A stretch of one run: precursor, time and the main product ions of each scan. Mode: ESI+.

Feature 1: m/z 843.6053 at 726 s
data = [(108.0802,6),(182.1964,4),(292.1259,5),(305.1472,7),(306.1442,3),(335.2158,3),(406.1703,2),(407.2869,3),(497.3486,5),(517.2875,8),(518.2726,3),(519.2626,5),(519.3197,3),(537.3469,3),(570.3735,3),(575.4211,3),(601.4102,4),(649.4789,4),(660.4645,3),(671.4634,6),(673.4752,4),(731.4816,10),(732.4783,6),(761.6053,13),(762.6096,4),(763.6174,4),(775.5291,3),(776.5522,4),(783.5899,7),(784.5939,8),(785.6006,3),(826.0526,4),(839.6230,3),(843.6062,100)]

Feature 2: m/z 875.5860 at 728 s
data = [(261.1091,4),(272.1653,3),(287.0950,4),(290.1775,3),(305.1024,20),(306.1030,5),(316.1532,3),(323.1116,30),(324.1172,7),(325.1241,3),(344.1430,3),(362.1591,5),(363.1670,4),(374.1980,7),(379.1681,4),(420.2029,8),(486.3208,4),(588.3428,4),(643.4156,5),(700.4686,4),(701.4748,4),(703.4406,5),(757.5486,5),(759.4968,4),(760.5023,7),(761.5062,5),(763.4488,5),(764.4662,4),(812.6031,10),(815.5621,17),(816.5687,8),(865.8118,3),(871.6110,4),(872.6204,63),(873.6223,45),(875.5861,100)]

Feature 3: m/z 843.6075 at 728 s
data = [(174.9019,5),(206.1229,4),(305.1505,3),(323.1739,4),(324.1710,7),(415.2932,3),(435.2855,13),(457.2665,3),(518.2761,6),(519.2583,3),(519.3349,4),(537.3561,3),(557.3522,4),(571.3843,5),(601.4129,7),(602.4112,3),(619.3556,6),(630.3869,8),(632.4723,5),(649.4623,7),(650.4698,3),(671.4642,3),(731.4857,9),(732.4631,5),(761.6006,9),(762.6101,6),(775.5304,4),(776.5442,4),(777.5712,5),(779.5555,4),(783.5824,13),(784.5884,3),(785.6102,4),(841.5931,4),(841.6917,4),(843.6043,100)]

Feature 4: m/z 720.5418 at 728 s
data = [(234.1523,21),(234.1816,7),(236.1262,7),(260.1302,8),(262.1391,5),(278.1313,6),(280.1575,5),(281.1527,5),(339.1723,9),(340.1779,9),(346.2730,10),(391.2685,6),(392.2824,25),(393.2752,13),(410.2920,11),(411.2962,9),(436.3301,7),(452.3025,56),(453.3063,14),(454.3094,5),(493.3368,6),(495.2686,9),(504.3942,5),(548.3833,7),(564.4200,9),(565.4264,15),(566.4132,10),(607.4091,6),(608.4078,19),(609.4200,12),(610.4568,10),(717.6010,7),(718.5440,7),(720.5401,100)]

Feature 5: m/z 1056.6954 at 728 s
data = [(389.2030,5),(398.1913,4),(399.1919,5),(426.1820,4),(427.1943,7),(444.1947,12),(445.2068,8),(462.2048,6),(487.2885,4),(936.6489,6),(944.5948,6),(996.6802,6),(997.6651,7),(1056.6981,100)]

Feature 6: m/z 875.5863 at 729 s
data = [(249.1088,3),(259.0974,6),(277.1077,8),(278.1081,2),(287.0918,4),(305.1035,23),(306.1052,6),(316.1562,4),(323.1126,34),(324.1141,4),(325.1283,2),(362.1617,4),(363.1642,3),(374.2043,4),(379.1718,3),(420.2001,8),(445.2521,3),(501.3156,2),(532.3225,2),(700.4741,4),(701.4789,5),(703.4343,5),(704.4415,4),(755.5435,2),(760.4948,3),(761.4915,2),(763.4542,4),(812.5994,6),(813.6000,4),(815.5627,13),(816.5665,9),(817.5796,3),(871.6111,4),(872.6213,46),(873.6256,40),(875.5855,100)]

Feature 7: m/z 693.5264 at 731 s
data = [(184.0743,3),(313.2186,3),(370.2327,3),(411.2737,8),(412.2816,5),(651.4882,5),(689.5010,3),(690.5276,3),(691.4507,3),(691.4944,4),(693.5279,100)]

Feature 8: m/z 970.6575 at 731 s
data = [(194.1166,7),(259.0908,8),(322.1977,7),(336.1612,10),(354.1652,6),(356.1927,9),(359.2395,9),(400.1783,5),(418.1856,27),(419.1953,13),(456.2348,6),(531.3112,6),(798.5071,9),(858.5382,7),(910.6474,26),(911.6458,14),(968.6997,7),(970.6597,100)]

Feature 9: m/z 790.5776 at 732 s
data = [(108.0206,7),(125.0985,7),(184.0740,6),(259.0966,9),(303.2074,6),(422.3455,7),(436.2608,8),(465.2370,5),(509.3254,12),(548.3987,32),(577.3889,9),(617.3954,8),(619.4016,12),(677.4089,8),(678.4356,10),(679.4570,9),(709.3740,5),(731.5365,6),(786.5554,7),(787.4274,5),(787.5515,6),(787.6871,5),(788.5522,8),(790.5820,100)]

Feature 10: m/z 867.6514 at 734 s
data = [(290.1801,32),(295.1052,33),(298.1480,31),(300.1569,36),(305.1050,26),(306.1684,26),(316.1529,31),(323.1143,30),(324.1223,35),(334.1665,48),(362.1604,100),(378.1689,27),(379.1786,31),(380.1717,42),(383.1355,27),(486.3664,42),(510.3191,31),(519.3602,61),(588.3536,67),(646.3359,25),(664.9432,25),(700.4805,32),(756.5238,30),(758.4785,24),(761.4999,26),(793.5837,24),(810.5849,31),(812.5975,95),(813.6072,24),(819.7223,26),(830.5746,25),(863.5791,24),(864.5904,36),(865.6374,97),(865.8232,24),(867.6469,63)]

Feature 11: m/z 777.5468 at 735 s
data = [(50.0293,6),(184.0730,5),(191.0725,9),(195.1029,6),(200.9226,6),(203.0680,6),(219.0573,4),(221.0762,11),(223.1004,11),(249.0760,29),(250.0827,9),(265.0709,13),(267.0881,44),(268.0876,11),(284.0958,4),(285.1006,4),(286.0950,5),(287.0912,4),(318.8758,6),(322.2086,12),(415.2308,6),(491.2517,7),(492.3241,4),(550.3349,4),(603.3776,9),(605.4083,12),(607.3374,5),(634.4661,4),(663.4073,16),(664.4076,7),(665.4136,12),(715.5060,4),(774.4799,6),(775.0638,9),(775.5333,63),(777.5464,100)]

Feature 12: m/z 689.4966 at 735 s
data = [(353.1187,6),(465.2445,7),(467.2453,5),(575.4381,5),(576.4553,4),(577.3694,28),(578.3642,5),(579.3795,11),(629.4772,5),(685.4194,4),(686.4461,10),(686.5430,4),(686.6384,5),(686.7551,7),(687.5189,25),(689.4973,100)]

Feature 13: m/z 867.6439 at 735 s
data = [(128.1104,23),(167.0980,22),(261.1792,22),(272.1743,36),(277.1046,23),(287.0924,50),(290.1738,35),(316.1573,28),(324.1156,34),(332.1462,23),(344.1490,33),(360.1487,39),(362.1634,80),(380.1725,50),(391.2906,23),(397.1885,19),(400.2413,17),(436.2389,18),(440.2071,22),(486.3600,44),(519.3670,30),(558.0389,22),(621.4290,28),(678.4972,27),(681.4528,24),(698.4627,32),(700.4808,35),(701.4767,25),(760.5038,57),(810.5876,52),(811.5932,53),(812.5970,86),(813.5991,23),(864.5896,27),(865.6433,100),(867.6454,86)]

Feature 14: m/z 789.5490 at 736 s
data = [(122.0960,3),(184.0750,2),(189.0923,2),(207.0997,2),(235.0972,4),(236.0965,3),(251.0842,2),(279.0867,9),(280.0905,2),(281.1033,2),(333.2082,2),(393.1541,2),(432.1933,3),(436.2679,3),(492.2305,2),(505.2786,3),(548.3931,4),(549.3886,2),(562.3403,2),(565.2932,2),(566.3278,2),(615.3940,2),(617.4023,5),(618.4251,2),(674.4578,4),(675.4579,3),(677.4252,10),(678.4479,7),(679.4598,2),(681.4274,2),(729.5237,6),(785.5646,3),(786.0438,6),(786.5828,24),(787.5867,14),(789.5464,100)]

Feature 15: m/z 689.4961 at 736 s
data = [(403.2510,4),(447.2463,2),(454.0756,4),(465.2451,21),(466.2505,9),(533.3698,3),(575.4162,2),(577.3709,31),(578.3727,8),(579.3796,6),(685.4267,2),(686.4971,5),(687.4446,4),(687.5125,30),(689.4981,100)]

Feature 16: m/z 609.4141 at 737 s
data = [(369.2033,2),(441.2277,4),(442.2343,2),(606.4373,3),(607.4156,3),(607.5165,4),(609.4151,100)]

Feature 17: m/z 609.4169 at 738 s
data = [(258.1277,1),(311.3097,1),(369.2044,5),(370.2059,1),(441.2278,4),(442.2301,2),(583.3980,1),(606.4146,1),(607.1972,1),(607.4256,1),(607.5229,1),(609.4156,100)]

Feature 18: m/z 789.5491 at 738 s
data = [(161.1006,1),(205.0873,1),(207.1004,3),(208.1080,2),(235.0959,4),(251.0931,2),(261.0762,1),(279.0863,10),(280.0916,2),(297.0966,3),(348.1798,1),(393.1485,2),(450.2162,2),(505.2754,3),(506.2819,2),(507.2966,1),(548.3878,1),(562.3310,2),(565.2949,3),(566.3018,2),(603.3522,1),(617.4005,4),(618.4081,1),(674.4575,3),(675.4540,2),(676.4697,1),(677.4222,14),(678.4318,4),(729.5259,6),(730.5181,2),(731.5353,2),(785.5515,1),(786.0562,2),(786.5836,23),(787.5869,14),(789.5482,100)]

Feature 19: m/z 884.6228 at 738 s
data = [(207.1379,3),(254.1554,4),(284.1554,3),(302.1721,6),(305.1083,3),(328.1567,8),(344.2159,4),(346.1771,3),(364.1828,3),(374.1629,18),(375.1681,2),(392.1695,6),(393.1685,4),(405.2221,4),(443.2659,4),(448.2333,5),(565.3211,3),(601.3405,3),(661.3965,4),(712.4791,9),(713.4807,5),(772.4795,7),(773.4863,2),(777.5807,4),(824.6008,10),(825.5279,3),(825.6047,4),(826.6089,3),(828.5693,3),(881.5382,4),(881.6093,3),(881.6754,4),(882.6391,4),(884.6205,100)]

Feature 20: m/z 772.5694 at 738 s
data = [(166.0953,11),(179.1047,6),(184.0722,7),(194.1271,9),(207.1372,6),(225.1419,7),(235.0973,13),(265.1419,9),(266.1453,5),(267.0862,10),(279.0904,4),(280.1631,8),(293.1675,10),(294.1475,6),(297.0890,6),(299.1033,5),(322.2048,4),(323.1981,4),(335.2170,8),(336.2231,5),(349.2404,4),(350.1989,8),(351.2003,7),(353.1497,6),(372.1689,4),(391.2821,61),(392.2826,19),(393.2856,6),(424.2704,4),(497.3042,5),(519.3629,26),(660.4428,5),(661.4532,5),(769.6358,5),(770.4736,6),(772.5688,100)]

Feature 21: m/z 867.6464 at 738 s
data = [(102.1261,21),(129.0414,23),(207.1386,21),(259.0865,19),(288.1553,34),(290.1695,33),(291.2398,19),(298.1339,49),(304.1995,34),(316.1534,37),(323.1169,29),(324.1017,21),(334.1677,31),(335.2166,19),(344.1490,38),(360.1458,25),(362.1584,76),(363.1540,21),(380.1688,35),(466.7837,25),(486.3498,56),(509.3307,31),(519.3755,52),(614.4332,31),(682.9613,23),(755.5062,21),(758.4595,20),(760.4542,28),(761.4922,33),(810.5781,73),(811.5898,45),(812.5936,100),(813.5978,28),(865.6050,42),(865.6420,53),(867.6439,90)]

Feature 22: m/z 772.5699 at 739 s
data = [(124.0474,4),(138.0647,3),(145.0651,3),(165.0870,8),(166.0941,5),(194.1274,9),(195.1348,4),(206.1372,5),(207.1361,8),(208.1056,6),(221.0832,4),(222.1618,12),(223.0960,4),(234.0862,5),(235.0945,10),(247.8259,4),(265.0688,5),(266.1320,3),(279.0837,5),(297.0972,9),(322.2105,7),(335.2179,43),(336.2190,13),(349.2454,5),(391.2824,61),(392.2832,18),(393.2844,5),(424.2612,5),(519.3629,15),(520.3711,6),(521.3759,5),(575.4277,10),(661.4560,4),(663.3995,4),(769.5816,4),(772.5696,100)]

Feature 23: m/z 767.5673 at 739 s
data = [(145.0977,11),(149.0594,14),(151.0689,13),(189.0902,21),(205.0843,13),(207.1017,47),(207.1352,20),(208.1014,28),(215.0692,13),(233.0870,11),(235.0961,42),(246.1492,12),(251.0912,26),(261.0752,11),(278.1427,11),(279.0856,96),(280.0936,15),(290.1427,17),(294.1307,12),(297.0951,49),(312.1427,13),(322.1347,12),(335.2170,43),(349.2361,16),(353.1614,100),(354.1625,27),(391.2820,37),(392.2085,16),(409.2187,15),(410.2308,13),(465.2904,24),(522.3398,12),(575.4255,15),(595.4217,29),(639.4631,12),(765.5195,18)]

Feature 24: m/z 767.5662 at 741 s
data = [(187.0717,8),(189.0909,8),(207.1013,38),(208.1041,7),(217.0847,12),(233.0814,25),(235.0973,46),(236.1023,7),(246.1460,8),(252.0913,7),(261.0764,13),(264.1512,7),(279.0879,77),(290.1428,7),(297.0966,65),(298.1026,8),(304.1196,7),(335.2207,17),(336.1491,8),(353.1600,100),(354.1629,15),(355.1574,7),(391.2844,9),(409.2217,20),(410.2271,13),(411.2264,7),(465.2848,26),(483.2955,13),(508.3301,10),(521.3389,11),(525.3135,7),(595.4232,32),(596.4265,14),(610.4673,7),(707.5453,7),(765.5154,7)]

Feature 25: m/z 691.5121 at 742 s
data = [(309.1367,1),(315.1496,1),(328.1423,1),(337.1296,1),(353.1281,1),(355.1248,1),(449.2493,1),(465.2467,3),(466.2526,1),(467.2587,6),(468.2649,2),(469.2696,1),(505.2944,1),(506.3185,1),(540.4306,1),(577.3727,4),(578.3801,2),(579.3882,16),(580.3932,11),(581.3896,1),(635.4454,2),(683.8033,1),(688.4718,1),(689.3134,1),(689.4976,21),(690.0000,1),(691.5132,100)]

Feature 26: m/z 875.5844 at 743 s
data = [(108.0825,5),(209.0841,4),(221.0830,15),(222.0858,6),(231.1026,8),(241.0858,14),(245.0801,13),(249.1131,6),(259.0961,17),(260.0982,5),(269.0799,4),(277.1086,24),(278.1169,4),(287.0920,31),(288.0959,7),(295.1212,6),(305.1022,50),(323.1127,60),(324.1182,13),(325.1171,4),(344.1437,5),(361.1671,6),(371.2273,4),(374.1567,4),(379.1772,15),(380.1837,6),(439.1908,4),(578.3712,4),(703.4453,11),(761.4990,4),(815.5569,14),(816.5657,4),(871.6003,5),(872.6198,20),(873.6237,9),(875.5869,100)]

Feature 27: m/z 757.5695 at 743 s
data = [(275.1322,2),(306.2079,4),(319.1210,5),(377.2498,2),(404.2720,4),(431.2549,11),(432.2466,4),(501.3808,3),(515.3020,3),(515.3860,12),(516.3907,5),(533.3192,3),(543.3788,2),(544.3624,2),(561.3867,4),(645.4463,11),(646.3148,3),(646.4459,6),(647.4418,4),(673.5140,4),(689.4861,2),(691.5053,4),(692.5264,4),(712.3774,2),(723.7283,3),(750.5801,3),(753.5824,4),(754.5577,2),(754.6627,2),(755.5410,2),(757.5703,100)]

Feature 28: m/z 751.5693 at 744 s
data = [(250.1442,6),(469.3151,10),(508.3193,6),(515.3840,8),(645.4506,8),(691.5002,4),(709.3768,18),(710.3940,5),(711.3826,7),(712.3871,6),(748.5403,5),(749.5367,7),(751.5686,100)]

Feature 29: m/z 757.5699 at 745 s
data = [(245.1639,2),(249.0673,2),(293.2002,2),(306.2080,2),(320.1060,3),(321.1113,2),(376.2387,2),(386.2474,2),(403.2543,5),(427.3293,3),(431.2521,8),(432.2418,10),(433.2433,4),(434.2454,2),(471.3159,2),(487.3141,2),(515.3057,2),(515.3791,14),(516.3817,8),(517.3976,2),(533.3216,3),(535.3128,2),(543.3812,2),(544.3591,6),(627.4328,2),(628.5195,2),(645.4434,13),(646.4454,8),(647.4485,4),(673.5209,3),(689.4969,2),(691.5120,2),(753.5682,3),(754.5761,2),(755.5926,2),(757.5701,100)]

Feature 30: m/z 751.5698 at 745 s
data = [(306.1986,3),(315.1360,3),(320.1553,5),(469.3182,9),(508.3242,3),(514.2700,3),(516.3857,4),(543.3787,3),(709.3789,22),(710.3820,6),(711.3802,7),(712.3729,5),(747.5419,8),(748.5117,4),(748.5823,6),(749.5479,8),(751.5682,100)]

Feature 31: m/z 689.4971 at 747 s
data = [(223.0587,1),(241.0712,1),(249.1140,2),(279.0438,1),(335.1032,2),(353.1133,4),(391.1661,1),(403.2472,1),(422.2617,1),(447.2292,2),(448.2395,2),(459.3003,2),(465.2464,13),(466.2554,4),(467.2556,3),(504.3114,1),(521.2924,3),(522.3160,1),(533.3811,1),(536.6741,1),(577.3687,35),(577.4965,2),(578.3716,12),(579.3831,8),(580.3849,5),(581.3907,2),(633.4422,1),(685.4236,2),(686.4521,3),(686.4927,2),(687.0051,1),(687.5302,2),(687.7333,2),(689.4968,100)]

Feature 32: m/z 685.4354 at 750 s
data = [(149.0624,22),(221.0503,14),(239.0615,18),(391.1674,18),(421.2442,9),(425.2544,9),(427.2596,9),(465.2419,43),(521.3117,18),(577.3709,100),(578.3760,23),(683.4349,15),(683.5490,9)]

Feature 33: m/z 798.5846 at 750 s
data = [(233.1808,5),(279.0881,2),(283.2349,3),(317.2161,2),(417.2314,5),(500.2622,2),(529.3662,3),(574.3352,6),(576.3343,2),(591.4349,4),(686.4595,20),(687.4647,7),(688.4719,2),(689.4854,2),(742.5269,3),(795.6008,7),(796.2837,3),(796.5887,2),(798.5866,100)]

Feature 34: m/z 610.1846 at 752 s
data = [(147.0643,19),(149.0457,28),(221.0846,48),(222.0862,12),(223.0813,6),(225.0411,12),(227.0412,7),(239.0957,33),(240.0970,16),(241.0922,9),(266.9984,22),(268.0008,6),(281.0514,20),(282.0502,12),(283.0283,8),(285.0104,42),(286.0102,13),(287.0114,7),(299.0611,30),(300.0584,16),(301.0605,8),(344.9738,10),(355.0697,100),(356.0695,36),(357.0684,18),(358.0681,9),(374.0788,8),(400.9838,17),(401.9756,9),(416.0410,6),(418.9907,11),(420.9907,6),(489.0620,7),(577.1316,7),(578.1319,7),(610.1823,85)]

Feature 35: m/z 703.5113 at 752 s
data = [(145.1059,5),(261.1856,3),(279.1952,4),(479.2619,9),(533.3801,3),(535.3345,4),(591.3835,20),(592.3922,15),(593.3849,6),(593.4265,5),(692.5101,5),(700.5446,6),(701.5669,19),(703.5106,100)]

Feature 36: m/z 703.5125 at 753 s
data = [(133.1219,1),(182.0757,1),(233.0923,1),(237.0820,1),(279.1992,1),(325.1999,1),(349.1293,1),(350.1231,1),(359.0251,1),(367.1389,1),(368.1437,1),(405.1926,1),(461.2534,3),(462.2520,1),(463.2604,1),(479.2604,12),(480.2648,3),(481.2776,1),(502.8439,1),(518.3357,1),(535.3129,1),(554.8904,1),(591.0519,1),(591.2005,1),(591.3864,25),(592.3900,10),(593.3912,3),(699.5644,1),(700.5458,1),(701.4084,1),(701.5599,3),(701.7202,1),(703.5121,100)]

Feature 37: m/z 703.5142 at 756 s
data = [(367.1382,1),(461.2518,2),(479.2623,7),(480.2641,2),(517.3093,1),(535.3234,1),(591.3885,23),(592.3915,6),(593.3909,2),(647.4474,1),(703.5149,100)]

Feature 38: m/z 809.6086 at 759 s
data = [(125.0381,6),(130.1592,23),(131.1592,5),(166.0915,6),(207.1288,6),(253.0724,7),(261.0784,13),(279.0911,5),(289.0745,7),(325.0938,8),(349.9926,6),(519.3607,5),(527.3588,7),(552.3903,5),(591.3865,16),(592.3912,5),(703.5090,75),(704.5183,16),(705.5145,10),(706.5261,4),(708.5931,5),(800.7891,6),(807.5402,7),(809.6097,100)]

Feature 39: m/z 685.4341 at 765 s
data = [(664.4598,2),(685.4352,100)]

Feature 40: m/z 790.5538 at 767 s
data = [(122.0946,18),(123.0994,15),(124.0867,16),(125.0889,8),(128.1073,100),(128.1421,7),(129.1114,26),(130.1594,85),(131.1600,9),(134.1006,4),(181.0523,6),(439.1995,7),(495.2655,17),(496.2803,14),(497.2808,7),(537.4090,5),(551.3332,7),(552.3391,11),(553.3380,9),(553.3963,4),(607.3890,4),(609.4227,4),(663.4561,17),(664.4592,19),(665.4802,5),(685.4407,5),(686.4502,6),(786.5334,7),(788.6614,4)]

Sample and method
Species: Tunicata
Acquired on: Bruker Maxis qTOF
Preparation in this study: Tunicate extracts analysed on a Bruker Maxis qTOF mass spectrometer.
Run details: method: Bruker Maxis qTOF; material: tunicate extract; setting: South Africa marine collection
Project: South African Tunicate Collection
Tags: Tunicates
